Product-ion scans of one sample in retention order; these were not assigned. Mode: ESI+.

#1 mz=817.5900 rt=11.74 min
**faint (<8%)** 125.002; 649.520; 760.576; 810.591
**moderate (8-33%)** 146.982; 185.071; 186.076; 813.628; 813.683; 814.687; 815.706; 817.587
**intense (>33%)** 184.073

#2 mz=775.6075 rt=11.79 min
**faint (<8%)** 757.522; 760.589; 761.586; 770.585; 772.527
**moderate (8-33%)** 125.002; 146.981; 185.078; 771.601; 772.620; 773.568; 773.620; 775.610
**intense (>33%)** 184.074

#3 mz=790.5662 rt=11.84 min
**faint (<8%)** 551.498; 758.547; 786.602; 787.613
**moderate (8-33%)** 146.981; 147.982; 185.075; 186.084; 337.278; 605.545; 756.556; 757.546; 786.555
**intense (>33%)** 184.073

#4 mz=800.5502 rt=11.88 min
**faint (<8%)** 124.999; 723.489; 756.537; 760.567; 783.563
**moderate (8-33%)** 146.979; 185.076; 782.585; 796.624; 797.625; 798.600; 800.546
**intense (>33%)** 184.074

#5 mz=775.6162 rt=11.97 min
**faint (<8%)** 186.078; 760.581; 761.583; 766.552; 771.608
**moderate (8-33%)** 185.078; 772.613; 773.624
**intense (>33%)** 184.073

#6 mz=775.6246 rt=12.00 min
**faint (<8%)** 125.001; 146.981; 599.505; 723.489; 756.537; 762.585; 771.603; 773.525; 775.631
**moderate (8-33%)** 185.076; 760.581; 761.579; 772.618; 773.625
**intense (>33%)** 184.073

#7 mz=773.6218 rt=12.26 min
**faint (<8%)** 577.514; 723.489; 757.537; 762.586; 769.589; 770.511; 771.607
**moderate (8-33%)** 146.981; 185.075; 756.540; 760.582; 761.585; 770.598; 773.616
**intense (>33%)** 184.073

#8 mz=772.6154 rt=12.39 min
**faint (<8%)** 185.079; 195.002; 629.553; 756.546; 757.527; 761.571; 769.597
**moderate (8-33%)** 124.996; 146.981; 760.586; 770.599; 772.617
**intense (>33%)** 184.073

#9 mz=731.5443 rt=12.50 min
**faint (<8%)** 125.000; 185.076
**intense (>33%)** 184.074

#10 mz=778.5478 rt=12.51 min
**faint (<8%)** 577.521; 593.454; 599.498
**moderate (8-33%)** 146.982; 185.078
**intense (>33%)** 184.073

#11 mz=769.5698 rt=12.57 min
**faint (<8%)** 185.080; 195.001; 339.285; 459.242; 577.519; 599.495; 629.554; 709.510; 756.543; 757.559; 761.590; 762.574; 766.458
**moderate (8-33%)** 146.983; 760.582
**intense (>33%)** 184.072

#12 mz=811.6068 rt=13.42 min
**faint (<8%)** 146.980
**moderate (8-33%)** 135.119; 185.071; 186.077; 807.569; 808.578; 809.580; 811.609
**intense (>33%)** 184.073

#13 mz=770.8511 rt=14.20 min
**faint (<8%)** 125.001; 185.076; 195.001; 227.947; 239.241; 498.898; 702.881; 760.578
**moderate (8-33%)** 146.983; 158.964; 362.920; 430.915; 566.892; 578.518; 634.868; 756.565; 768.567
**intense (>33%)** 184.074; 226.951

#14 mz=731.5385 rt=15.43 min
**faint (<8%)** 731.545
**moderate (8-33%)** 125.000; 185.076
**intense (>33%)** 184.073

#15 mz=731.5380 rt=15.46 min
**faint (<8%)** 124.998; 185.076
**moderate (8-33%)** 731.541
**intense (>33%)** 184.072

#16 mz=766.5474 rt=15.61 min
**faint (<8%)** 125.000; 666.461; 756.547; 757.547; 762.507
**moderate (8-33%)** 146.981; 167.976; 185.076; 625.511; 725.555; 762.588; 763.599; 764.560
**intense (>33%)** 184.073

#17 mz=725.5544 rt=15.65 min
**faint (<8%)** 129.055; 279.271; 362.273; 484.286; 502.496; 584.513
**moderate (8-33%)** 146.981; 184.074; 203.181; 361.272; 364.260; 543.494; 583.509; 666.490
**intense (>33%)** 542.488; 725.554

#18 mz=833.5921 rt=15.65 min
**faint (<8%)** 125.001; 146.981; 725.550; 768.494; 809.589; 829.562; 830.557; 831.572
**moderate (8-33%)** 833.588
**intense (>33%)** 184.073

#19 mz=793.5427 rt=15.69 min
**faint (<8%)** 146.981; 186.075; 599.507; 666.490; 723.508; 727.564; 757.567; 771.457; 778.536; 790.567; 793.541
**moderate (8-33%)** 185.075; 725.558; 726.565; 782.563; 783.579; 789.617; 790.624; 791.573
**intense (>33%)** 184.073

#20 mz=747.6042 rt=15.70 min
**faint (<8%)** 120.964; 146.982; 364.261; 463.225; 542.477; 714.502; 745.567; 747.614
**moderate (8-33%)** 185.076
**intense (>33%)** 184.074

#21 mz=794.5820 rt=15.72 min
**faint (<8%)** 186.079; 734.562; 756.538; 784.572; 790.576
**moderate (8-33%)** 146.981; 185.077; 542.487; 666.472; 725.550; 726.555; 778.540; 782.571; 792.586; 794.594
**intense (>33%)** 184.072

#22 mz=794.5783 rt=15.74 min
**faint (<8%)** 146.979; 542.490; 543.494; 726.564; 756.543; 761.584; 782.565; 783.566; 784.549; 786.597; 791.560
**moderate (8-33%)** 185.077; 725.555; 727.561; 778.529; 790.580; 792.577
**intense (>33%)** 184.073

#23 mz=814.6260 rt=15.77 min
**faint (<8%)** 200.951; 606.538; 778.533
**moderate (8-33%)** 146.980; 185.078; 810.593; 811.599; 812.609
**intense (>33%)** 184.072

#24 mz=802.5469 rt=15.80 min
**faint (<8%)** 313.273; 622.499; 782.571
**moderate (8-33%)** 146.983; 185.079; 621.490
**intense (>33%)** 184.073

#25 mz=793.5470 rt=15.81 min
**faint (<8%)** 508.380; 599.500; 626.518; 666.480; 726.547; 745.498; 760.590; 783.568; 793.545
**moderate (8-33%)** 146.982; 185.077; 725.550; 782.560; 789.618; 790.622; 791.568
**intense (>33%)** 184.072

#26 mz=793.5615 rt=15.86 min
**faint (<8%)** 124.999; 186.076; 542.478; 599.498; 605.549; 622.485; 666.484; 725.539; 726.571; 745.476; 746.477; 779.546; 786.602; 788.618; 791.580; 793.565
**moderate (8-33%)** 146.980; 185.075; 621.481; 782.569; 783.575; 789.614; 790.580; 790.617
**intense (>33%)** 184.074

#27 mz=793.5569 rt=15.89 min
**faint (<8%)** 186.076; 542.478; 606.552; 666.478; 725.548; 745.479; 746.456; 746.500; 778.536; 786.587; 789.610; 790.580; 791.580
**moderate (8-33%)** 146.979; 185.075; 621.478; 622.492; 782.569; 783.564
**intense (>33%)** 184.072

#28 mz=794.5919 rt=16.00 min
**faint (<8%)** 125.001; 725.556; 745.498; 787.599; 790.579; 791.573; 794.603
**moderate (8-33%)** 146.982; 185.075; 621.483; 782.570; 783.573; 784.571; 792.582
**intense (>33%)** 184.073

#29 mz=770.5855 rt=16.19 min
**faint (<8%)** 185.077; 186.078; 313.278; 523.476; 599.507; 727.570; 733.556; 754.539; 755.539; 757.562
**moderate (8-33%)** 146.981; 706.536; 728.521; 729.519; 732.556; 767.556; 770.591
**intense (>33%)** 184.074

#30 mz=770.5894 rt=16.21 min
**faint (<8%)** 125.002; 546.466; 571.467; 706.539; 758.547; 766.558; 767.600; 768.603
**moderate (8-33%)** 146.983; 185.079; 728.529; 729.527; 730.521; 732.553; 754.532; 768.488; 770.585
**intense (>33%)** 184.074

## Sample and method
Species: Homo sapiens
MS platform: maXis
Preparation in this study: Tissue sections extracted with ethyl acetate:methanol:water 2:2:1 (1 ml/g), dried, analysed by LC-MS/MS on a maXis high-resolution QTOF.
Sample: clinical group: cystic fibrosis; extract: ethyl acetate:methanol:water 2:2:1; material: lung tissue
Project: Cystic Fibrosis Human lung tissue
Accession: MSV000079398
